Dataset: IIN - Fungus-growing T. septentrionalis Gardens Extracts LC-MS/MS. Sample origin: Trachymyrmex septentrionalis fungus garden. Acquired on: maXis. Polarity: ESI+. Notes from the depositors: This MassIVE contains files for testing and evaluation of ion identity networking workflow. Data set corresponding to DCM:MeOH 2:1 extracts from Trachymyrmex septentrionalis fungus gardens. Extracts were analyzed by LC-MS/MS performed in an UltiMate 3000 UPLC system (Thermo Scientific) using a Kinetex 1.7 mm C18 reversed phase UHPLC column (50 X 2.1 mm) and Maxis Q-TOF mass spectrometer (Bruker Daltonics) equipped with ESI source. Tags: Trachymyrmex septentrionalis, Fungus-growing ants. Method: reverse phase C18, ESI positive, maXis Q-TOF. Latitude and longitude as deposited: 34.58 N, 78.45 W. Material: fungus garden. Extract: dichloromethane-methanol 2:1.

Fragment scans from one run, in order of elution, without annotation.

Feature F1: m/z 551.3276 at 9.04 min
Product m/z	95.079	98.098	107.083	167.991	169.970	189.124	203.147	214.097	282.266	307.110	327.076	328.080	383.138	384.144	439.201	440.207	493.993	548.273
Height	20.0	21.2	27.8	28.4	23.7	19.8	32.0	25.1	19.6	28.6	45.5	21.4	60.0	58.2	100.0	20.2	26.5	21.6

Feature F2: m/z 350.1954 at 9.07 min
Product m/z	110.008	136.019	151.073	167.993	168.033	168.994	169.987	187.152	190.905	197.027	200.047	235.205	285.997	318.356	324.157	348.240	350.200
Height	1.8	2.0	1.6	100.0	4.4	6.4	10.4	1.1	1.2	1.6	1.2	1.0	1.4	1.9	1.2	1.2	17.8

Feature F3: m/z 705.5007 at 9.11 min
Product m/z	144.064	146.941	223.101	251.050	327.079	328.078	377.184	392.276	453.221	454.237	455.225	558.278	563.501	579.358	580.359	581.349	661.342	705.500
Height	7.9	7.5	8.8	8.3	36.4	13.1	11.2	9.8	57.0	14.5	13.5	9.0	9.1	84.3	36.9	9.0	12.1	100.0

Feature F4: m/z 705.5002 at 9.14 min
Product m/z	199.108	299.279	305.155	327.082	328.082	363.194	453.218	454.222	523.460	538.197	551.351	563.502	579.359	580.364	583.291	702.519	703.470	705.496
Height	8.2	8.7	7.6	40.3	14.3	8.6	49.3	12.3	9.0	7.7	7.5	19.5	100.0	13.6	14.5	11.1	8.1	65.0

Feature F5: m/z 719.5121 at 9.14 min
Product m/z	195.003	267.085	327.080	453.209	454.217	467.234	551.500	557.289	558.294	579.364	583.296	584.310	593.301	593.375	661.338	662.351	717.466	719.512
Height	53.2	15.1	26.4	12.4	22.4	13.4	20.9	40.3	14.3	41.8	13.8	12.5	12.1	41.0	20.6	13.6	11.5	100.0

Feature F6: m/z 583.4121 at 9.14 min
Product m/z	107.049	131.082	132.089	159.063	159.119	163.147	173.131	174.137	185.133	185.183	186.135	190.900	255.210	297.253	331.929	475.298	476.001	558.017
Height	5.4	6.5	3.5	4.0	4.1	3.9	100.0	13.0	13.4	4.6	4.1	4.2	5.8	4.3	4.0	4.0	5.0	13.4

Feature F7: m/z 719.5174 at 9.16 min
Product m/z	195.002	267.087	280.152	299.265	308.150	327.079	353.084	412.173	420.267	453.218	467.234	468.251	551.507	579.362	593.376	594.378	661.340	719.518
Height	43.7	22.5	15.6	13.5	14.8	46.9	15.1	15.2	14.5	40.1	37.6	15.2	22.4	33.5	42.5	35.0	29.3	100.0

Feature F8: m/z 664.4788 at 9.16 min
Product m/z	135.118	188.144	237.114	295.203	327.077	353.097	390.281	432.142	433.140	440.233	552.351	557.284	558.277	584.315	625.418	662.340	662.488	664.478
Height	31.9	28.7	27.7	46.1	44.8	31.7	32.3	30.0	26.3	57.9	83.1	44.4	33.5	30.2	28.3	31.9	26.3	100.0

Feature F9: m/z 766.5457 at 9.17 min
Product m/z	240.151	251.044	327.073	351.225	417.263	453.216	454.223	495.259	579.361	580.360	593.377	705.505	706.505	706.558	707.505	719.515	727.487	766.543
Height	6.7	13.0	11.2	7.2	8.4	21.5	11.0	8.2	29.4	23.5	9.6	48.7	35.8	7.1	12.1	12.0	12.2	100.0

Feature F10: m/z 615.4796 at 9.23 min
Product m/z	151.074	169.048	177.048	177.088	178.091	179.036	193.118	195.065	197.083	222.047	223.060	237.144	241.067	252.181	309.204	337.232	426.194	469.350
Height	22.8	15.0	6.1	100.0	16.3	5.7	78.4	25.7	11.5	4.9	21.5	5.6	21.8	5.5	19.5	16.7	6.3	12.0

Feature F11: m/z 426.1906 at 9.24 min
Product m/z	95.084	109.068	111.116	119.085	139.114	147.079	167.996	179.024	189.130	190.131	203.141	314.065	355.229	356.119	357.117	370.123	423.348	426.188
Height	12.3	10.3	9.8	16.0	13.6	19.8	11.4	10.2	21.3	14.6	21.6	31.5	11.2	65.9	33.7	32.2	10.0	100.0

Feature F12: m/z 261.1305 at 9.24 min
Product m/z	109.102	117.961	146.072	167.070	168.099	203.119	204.050	230.142	232.206	261.129
Height	4.7	9.1	7.0	6.2	8.5	8.5	6.4	10.4	6.8	100.0

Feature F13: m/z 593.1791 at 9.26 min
Product m/z	203.142	231.172	259.204	310.311	313.057	314.064	356.118	357.117	370.130	391.197	406.227	426.103	426.188	427.197	428.195	435.303	531.357	590.561
Height	6.4	6.3	6.6	5.1	4.3	12.0	21.8	5.5	17.8	6.0	6.9	5.7	100.0	29.0	15.0	4.0	5.1	4.0

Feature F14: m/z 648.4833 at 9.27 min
Product m/z	176.106	188.115	190.121	191.124	217.125	245.117	276.158	286.141	287.149	304.154	305.154	322.167	323.168	378.226	434.287	490.351	600.435	648.488
Height	12.1	13.4	39.5	21.6	21.7	38.4	16.7	100.0	13.0	36.4	31.4	36.0	16.3	28.5	20.5	13.0	11.5	26.9

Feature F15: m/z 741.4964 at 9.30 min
Product m/z	173.136	195.003	198.992	223.090	229.067	237.058	237.111	249.077	267.083	295.081	313.093	326.191	546.344	551.500	594.406	720.506	737.510	741.499
Height	3.7	10.5	2.4	2.8	2.4	2.2	3.0	4.0	8.4	2.8	5.6	2.3	2.2	4.0	2.3	4.3	2.8	100.0

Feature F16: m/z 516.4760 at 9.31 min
Product m/z	133.098	177.150	182.190	184.164	224.138	224.202	251.045	252.231	310.310	311.312	337.809	362.338	372.787	446.436	447.438	448.442	514.378	516.480
Height	9.0	7.1	24.5	7.4	8.2	7.6	11.2	27.3	83.4	29.1	7.2	9.8	7.2	100.0	36.4	10.9	10.8	21.1

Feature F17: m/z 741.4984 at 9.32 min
Product m/z	125.071	159.119	168.062	173.122	176.996	182.107	195.003	198.977	221.082	249.074	283.104	288.146	295.091	313.088	436.363	447.233	739.456	741.495
Height	3.5	2.7	2.9	4.3	3.1	3.1	15.7	2.7	4.7	8.3	3.0	2.7	3.7	4.3	4.2	3.3	3.5	100.0

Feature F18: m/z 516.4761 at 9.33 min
Product m/z	95.087	96.090	114.088	125.131	163.147	171.130	179.098	182.194	251.047	294.321	310.312	311.313	362.347	373.327	394.404	446.432	447.444	498.389
Height	34.4	23.3	15.3	25.4	18.2	17.4	17.7	45.8	45.5	18.4	100.0	49.6	18.9	15.8	23.2	64.7	43.4	17.7

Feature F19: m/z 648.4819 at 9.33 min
Product m/z	190.122	193.049	211.059	215.044	217.123	229.072	286.141	304.150	309.098	322.161	350.162	363.177	462.287	490.351	518.349	535.311	536.329	587.420
Height	26.1	18.9	54.1	31.8	26.9	58.4	100.0	29.5	18.6	20.8	20.4	15.7	16.3	33.6	15.3	23.7	18.2	33.3

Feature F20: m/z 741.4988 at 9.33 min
Product m/z	107.086	129.073	163.071	173.139	195.004	203.071	208.097	240.094	247.092	283.119	289.229	308.145	346.262	551.509	565.459	605.309	738.499	741.503
Height	3.8	3.5	4.2	7.5	9.8	5.1	3.9	6.4	4.4	5.7	5.2	6.6	3.7	8.6	4.3	4.2	3.7	100.0

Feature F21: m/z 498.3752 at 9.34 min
Product m/z	97.100	121.068	129.069	137.041	152.994	171.007	175.014	187.117	202.027	207.114	207.141	208.133	241.102	242.111	257.182	408.246	495.231	496.534
Height	16.5	20.8	60.2	100.0	16.8	15.6	22.3	21.8	14.6	72.0	17.8	16.5	31.4	17.4	14.9	13.3	13.0	12.7

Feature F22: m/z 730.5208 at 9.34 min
Product m/z	123.115	195.004	231.170	237.079	257.102	294.131	295.136	305.170	356.127	391.284	392.286	477.316	560.267	561.273	562.276	727.479	728.493	730.524
Height	9.8	63.9	18.7	13.5	10.0	46.2	14.6	9.6	11.2	49.6	12.5	38.4	82.4	50.2	27.7	25.8	33.5	100.0

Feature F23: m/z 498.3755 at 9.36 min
Product m/z	109.102	129.069	135.029	137.039	138.044	153.027	172.007	174.183	182.108	207.115	208.121	223.112	241.101	254.247	276.146	411.068	416.306	496.504
Height	24.3	76.1	20.5	65.3	15.4	10.6	10.9	13.0	13.0	100.0	42.9	20.3	42.4	10.8	13.6	11.2	10.8	11.0

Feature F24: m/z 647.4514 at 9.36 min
Product m/z	98.984	155.070	177.129	191.138	196.076	213.071	215.046	217.116	264.134	286.147	294.130	304.139	309.087	378.230	537.335	587.428	589.433	647.443
Height	21.8	19.4	18.8	54.3	27.8	58.6	90.6	19.5	22.7	38.5	21.8	24.2	24.4	26.1	58.1	25.6	36.5	100.0

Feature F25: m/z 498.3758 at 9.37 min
Product m/z	95.086	105.035	129.068	130.075	137.040	150.138	168.003	175.012	177.160	207.116	208.119	223.110	231.146	241.102	242.114	284.764	332.105	333.239
Height	5.3	10.2	58.2	5.0	46.6	6.5	6.6	5.0	5.2	100.0	20.4	8.8	5.0	27.9	5.0	6.6	6.5	5.1

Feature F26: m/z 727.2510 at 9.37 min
Product m/z	231.175	239.095	247.207	330.092	356.116	357.117	386.287	391.278	448.137	504.196	506.188	551.497	552.509	560.263	561.266	562.266	563.275	616.361
Height	14.2	2.7	3.4	2.0	8.8	4.4	2.1	2.4	3.3	6.5	2.4	2.0	2.6	100.0	35.8	14.0	2.4	2.1

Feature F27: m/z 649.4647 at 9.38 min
Product m/z	139.072	183.058	191.146	195.066	199.114	211.064	213.075	286.141	304.156	365.195	425.225	535.330	537.343	538.346	589.441	590.441	647.453	649.466
Height	3.6	3.5	4.0	8.6	3.6	3.0	7.9	5.1	5.5	3.3	3.8	3.1	23.8	5.6	4.5	5.1	24.1	100.0

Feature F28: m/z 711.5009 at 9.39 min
Product m/z	133.097	213.075	226.092	238.085	244.116	247.143	285.250	294.129	299.255	346.260	397.143	470.281	483.294	509.450	537.488	538.481	705.336	711.502
Height	8.5	8.7	11.5	8.5	10.6	8.4	11.3	11.4	18.4	9.1	8.5	16.3	54.2	8.8	17.7	9.5	8.0	100.0

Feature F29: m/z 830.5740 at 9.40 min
Product m/z	109.074	192.188	233.112	260.164	279.157	290.171	334.164	335.167	415.204	436.363	496.375	658.421	658.443	708.540	719.479	770.567	828.560	830.577
Height	4.9	4.7	5.4	8.3	3.9	5.5	16.9	8.1	6.0	4.0	5.0	4.9	5.9	4.3	4.3	23.5	6.4	100.0

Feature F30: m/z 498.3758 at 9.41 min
Product m/z	106.036	107.083	117.064	121.065	122.106	128.060	129.069	130.070	137.042	138.043	139.032	163.058	207.117	208.118	223.105	241.103	242.110	492.177
Height	6.2	4.3	4.1	6.0	4.1	6.4	47.8	7.9	84.2	6.0	9.0	8.8	100.0	29.9	4.2	15.2	4.3	3.9

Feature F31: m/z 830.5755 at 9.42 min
Product m/z	126.052	242.140	270.129	306.122	334.162	339.114	341.218	363.234	374.725	661.455	718.453	755.498	768.564	770.559	771.552	828.556	828.947	830.575
Height	5.6	6.2	6.4	5.0	19.6	5.9	5.2	5.3	5.0	5.8	7.4	5.4	6.1	19.6	6.4	6.8	5.5	100.0

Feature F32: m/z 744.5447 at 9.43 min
Product m/z	126.054	138.054	168.062	186.075	195.002	204.085	244.131	290.137	305.165	308.146	572.394	573.398	632.422	684.515	685.525	741.491	742.498	744.538
Height	10.5	17.6	5.2	11.6	16.1	19.2	3.5	5.7	4.1	11.2	6.0	6.4	3.8	14.5	4.3	23.2	28.9	100.0

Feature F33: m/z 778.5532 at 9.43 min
Product m/z	110.070	184.076	288.113	308.147	310.240	327.076	453.219	467.229	468.236	579.354	580.376	593.371	594.374	719.517	720.516	721.534	741.509	778.549
Height	4.7	5.1	4.8	10.7	4.8	22.1	28.1	9.6	6.8	31.2	10.3	68.2	27.3	100.0	65.8	8.0	15.2	7.1

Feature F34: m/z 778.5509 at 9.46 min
Product m/z	251.043	273.262	327.079	453.217	454.233	467.227	468.229	579.364	580.357	593.375	594.365	595.384	719.516	720.528	721.516	741.507	776.533	776.609
Height	5.7	3.2	11.2	20.4	8.1	4.0	5.0	16.2	16.0	34.3	6.5	3.8	100.0	36.3	15.1	7.0	4.2	3.2

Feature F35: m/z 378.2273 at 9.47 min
Product m/z	167.992	168.990	169.984	170.222	213.114	307.211	319.247	336.169	338.279	376.257
Height	100.0	8.6	12.7	1.4	2.4	2.1	4.9	1.8	4.0	2.8

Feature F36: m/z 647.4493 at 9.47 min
Product m/z	173.124	191.137	211.060	213.072	215.045	216.096	474.303	475.304	477.313	506.493	535.320	537.347	587.420	588.429	589.434	605.421	622.145	647.444
Height	7.9	10.7	40.5	14.4	15.8	9.8	9.2	11.2	8.2	8.8	38.5	10.6	20.7	22.1	16.6	10.7	8.3	100.0

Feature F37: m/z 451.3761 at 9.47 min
Product m/z	95.084	136.113	150.976	168.998	172.053	175.127	189.166	193.155	211.058	215.087	240.101	257.213	276.902	296.193	393.299	449.375	449.403	451.376
Height	11.3	11.4	8.8	6.5	8.8	10.0	5.9	9.8	6.8	7.0	9.0	8.1	8.3	7.7	6.5	12.3	8.5	100.0

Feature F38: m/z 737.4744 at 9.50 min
Product m/z	97.101	120.047	135.119	192.080	210.886	239.072	279.125	290.140	308.150	313.282	327.078	575.425	719.518	734.432	735.009	735.434	735.500	737.477
Height	2.0	1.9	2.2	2.1	1.9	2.4	2.9	4.2	4.7	3.7	3.1	5.6	4.3	3.5	2.4	2.6	2.6	100.0

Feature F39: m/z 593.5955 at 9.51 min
Product m/z	177.087	256.260	309.322	309.372	310.312	311.312	312.282	312.321	326.890	327.262	327.338	328.347	336.330	425.362	425.414	426.188	481.259	590.498
Height	3.5	3.1	17.9	3.1	100.0	39.9	3.0	3.0	3.6	2.9	26.5	4.7	3.2	3.3	2.8	4.2	3.1	3.4

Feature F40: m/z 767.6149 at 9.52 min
Product m/z	147.114	187.173	216.985	280.157	289.123	308.147	453.214	524.464	551.497	579.343	580.360	593.362	594.388	705.507	707.508	720.517	721.514	765.387
Height	20.7	19.5	31.0	25.0	23.2	100.0	25.9	24.8	37.2	19.3	22.0	19.5	19.7	30.4	18.9	55.8	22.6	23.2

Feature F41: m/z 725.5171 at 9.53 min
Product m/z	97.030	127.038	173.130	182.083	218.131	228.084	299.256	308.152	340.206	392.292	461.310	483.291	484.296	485.311	551.498	552.502	723.449	725.512
Height	2.5	2.4	1.6	1.6	1.6	1.7	5.1	4.8	1.4	1.5	2.3	46.9	11.8	1.5	2.5	2.1	1.5	100.0

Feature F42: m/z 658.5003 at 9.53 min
Product m/z	150.097	191.142	227.087	388.234	416.239	432.236	433.241	434.249	435.255	466.342	500.389	544.360	545.368	546.377	547.383	548.373	656.484	658.502
Height	2.2	2.7	3.2	1.9	2.5	16.9	4.5	14.8	2.3	2.1	2.0	24.3	10.1	28.4	8.0	2.5	51.7	100.0

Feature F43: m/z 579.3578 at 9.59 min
Product m/z	115.077	137.130	165.066	189.164	251.044	252.055	253.186	317.246	327.081	328.077	362.263	376.334	453.218	454.235	465.322	517.427	577.442	579.361
Height	10.2	17.7	8.4	12.6	11.9	10.8	11.5	8.9	100.0	17.1	9.9	10.4	76.6	16.4	9.0	19.6	22.3	22.3

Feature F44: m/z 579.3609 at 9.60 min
Product m/z	105.068	133.097	147.119	156.072	189.168	191.165	251.049	253.177	282.279	327.079	453.218	517.426	525.379	539.315	561.358	576.464	577.445	579.355
Height	10.8	12.5	10.6	10.3	9.5	9.8	18.7	16.3	10.5	100.0	46.3	14.0	11.5	10.9	9.9	14.4	21.1	50.6

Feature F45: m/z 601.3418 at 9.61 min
Product m/z	150.108	155.109	163.143	165.147	257.171	259.249	260.247	312.225	335.224	378.205	388.249	431.412	435.474	448.360	558.413	574.881	599.483	601.339
Height	12.3	16.7	17.6	11.4	12.7	12.6	14.0	16.6	11.0	14.0	14.4	15.0	16.6	13.5	19.0	15.3	23.6	100.0

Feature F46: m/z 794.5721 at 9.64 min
Product m/z	157.118	158.130	173.135	190.902	217.104	235.069	256.028	256.153	476.300	497.036	625.361	626.425	627.442	725.496	732.550	791.549	792.022	794.572
Height	4.4	4.6	3.9	4.1	3.5	4.1	3.5	3.5	3.5	3.9	3.9	5.5	5.1	4.1	3.6	3.9	5.8	100.0

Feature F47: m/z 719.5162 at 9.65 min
Product m/z	195.002	299.264	327.078	328.081	419.208	453.216	454.216	467.234	579.356	580.361	593.375	594.376	595.386	716.513	717.467	717.521	717.574	719.511
Height	23.7	13.9	51.0	32.1	26.5	100.0	36.8	46.9	35.8	27.7	78.1	64.0	14.4	11.2	10.0	11.6	10.9	97.0

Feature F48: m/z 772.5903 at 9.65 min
Product m/z	101.059	126.054	138.054	168.065	169.064	174.138	186.076	189.112	195.003	210.074	235.243	363.108	368.181	443.314	456.332	457.335	477.325	648.439
Height	8.9	52.8	43.7	100.0	14.5	7.7	23.0	7.6	17.1	8.2	7.3	7.3	7.5	8.1	52.9	11.0	7.8	7.3

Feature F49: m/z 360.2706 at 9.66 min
Product m/z	110.057	119.095	150.036	151.057	162.036	204.077	231.115	233.124	235.921	256.171	261.058	360.273
Height	2.2	2.2	2.3	2.7	1.4	1.4	1.2	0.9	0.8	0.9	1.7	100.0

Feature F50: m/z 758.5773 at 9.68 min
Product m/z	109.030	126.054	130.073	138.053	139.055	144.065	153.084	168.033	168.064	186.074	187.074	195.006	204.087	205.088	299.250	567.298	593.372	756.529
Height	7.1	33.6	5.1	96.3	9.8	37.5	5.3	6.6	46.5	52.3	7.5	13.7	100.0	12.2	6.6	5.5	4.8	6.3

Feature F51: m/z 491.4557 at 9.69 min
Product m/z	116.103	118.071	145.138	167.994	168.995	172.170	176.993	181.123	284.293	285.236	285.296	289.081	307.281	366.369	367.373	408.782	420.374	489.429
Height	3.1	3.1	3.3	3.0	3.1	2.8	3.3	3.2	100.0	2.9	27.0	3.5	3.0	82.1	21.1	2.9	2.8	2.8

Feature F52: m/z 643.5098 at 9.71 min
Product m/z	105.070	123.118	176.926	177.087	177.129	177.156	178.085	179.105	193.118	194.117	235.146	249.157	337.231	338.236	351.246	353.265	497.379	498.375
Height	3.4	2.9	2.9	100.0	3.1	3.5	14.3	5.8	72.9	5.7	2.9	2.9	61.4	12.3	3.0	3.2	22.7	4.3

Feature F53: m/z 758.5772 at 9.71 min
Product m/z	138.053	139.052	144.061	166.086	168.066	183.152	186.074	195.004	204.085	239.232	247.240	258.104	374.892	432.388	456.236	537.459	595.418	755.460
Height	91.8	17.2	11.6	10.7	34.6	12.6	36.7	100.0	59.1	11.0	9.3	9.3	12.8	9.3	11.1	13.6	9.5	9.5

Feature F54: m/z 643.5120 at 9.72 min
Product m/z	145.098	177.088	178.092	179.100	191.100	193.120	194.123	209.153	251.159	265.173	315.200	337.235	338.238	339.243	351.107	353.260	497.377	498.383
Height	2.2	100.0	9.5	3.7	3.8	53.7	6.7	2.5	3.6	4.4	2.6	48.8	8.1	2.0	2.0	4.2	21.4	9.4

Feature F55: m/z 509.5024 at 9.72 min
Product m/z	109.098	181.013	190.102	207.115	223.059	226.214	235.242	253.263	254.247	255.248	271.267	281.289	282.282	283.275	299.306	308.266	312.324	363.794
Height	19.3	11.4	8.6	17.7	8.3	26.7	10.8	19.4	100.0	24.0	15.3	12.5	92.4	13.9	21.1	9.2	8.6	8.6

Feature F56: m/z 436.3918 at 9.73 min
Product m/z	123.117	134.096	151.101	166.176	185.119	228.050	251.169	260.231	282.984	309.823	325.999	326.660	329.319	337.273	348.267	351.320	434.367	436.392
Height	10.5	9.2	7.4	10.2	9.7	7.5	7.0	5.1	5.3	5.0	6.3	6.6	7.1	6.0	6.3	5.9	7.0	100.0

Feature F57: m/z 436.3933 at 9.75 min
Product m/z	109.097	123.097	134.098	138.134	170.885	173.095	182.160	219.020	322.250	325.267	335.148	336.264	350.282	351.280	364.296	397.190	434.426	436.393
Height	5.6	4.5	13.9	6.4	4.4	11.0	3.8	4.6	3.7	3.1	2.6	7.3	7.2	5.1	3.4	3.7	1.9	100.0

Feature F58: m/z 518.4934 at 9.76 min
Product m/z	98.983	109.100	135.120	139.037	149.130	167.991	182.188	182.231	183.195	189.167	252.236	312.326	313.329	420.385	447.841	448.450	449.452	515.347
Height	3.7	4.9	3.9	3.7	3.2	7.7	18.2	2.9	5.8	4.3	14.8	100.0	32.2	2.9	3.3	77.4	14.5	4.8

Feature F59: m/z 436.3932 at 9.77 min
Product m/z	130.073	137.127	150.119	152.141	167.053	200.027	270.229	280.005	281.809	322.254	324.261	343.131	346.231	350.290	354.357	364.392	434.426	436.391
Height	8.4	11.5	8.5	13.8	10.7	9.6	6.5	10.8	9.9	7.8	7.0	8.9	6.9	15.6	9.5	6.9	14.1	100.0

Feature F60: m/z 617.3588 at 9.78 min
Product m/z	158.186	208.959	219.172	220.176	221.186	222.112	273.094	316.104	333.113	335.090	339.121	351.122	364.364	404.154	419.334	477.271	560.555	569.294
Height	15.2	10.4	100.0	28.9	10.0	16.5	12.4	11.5	24.9	14.5	10.0	20.3	10.1	11.8	12.4	12.8	9.7	12.5
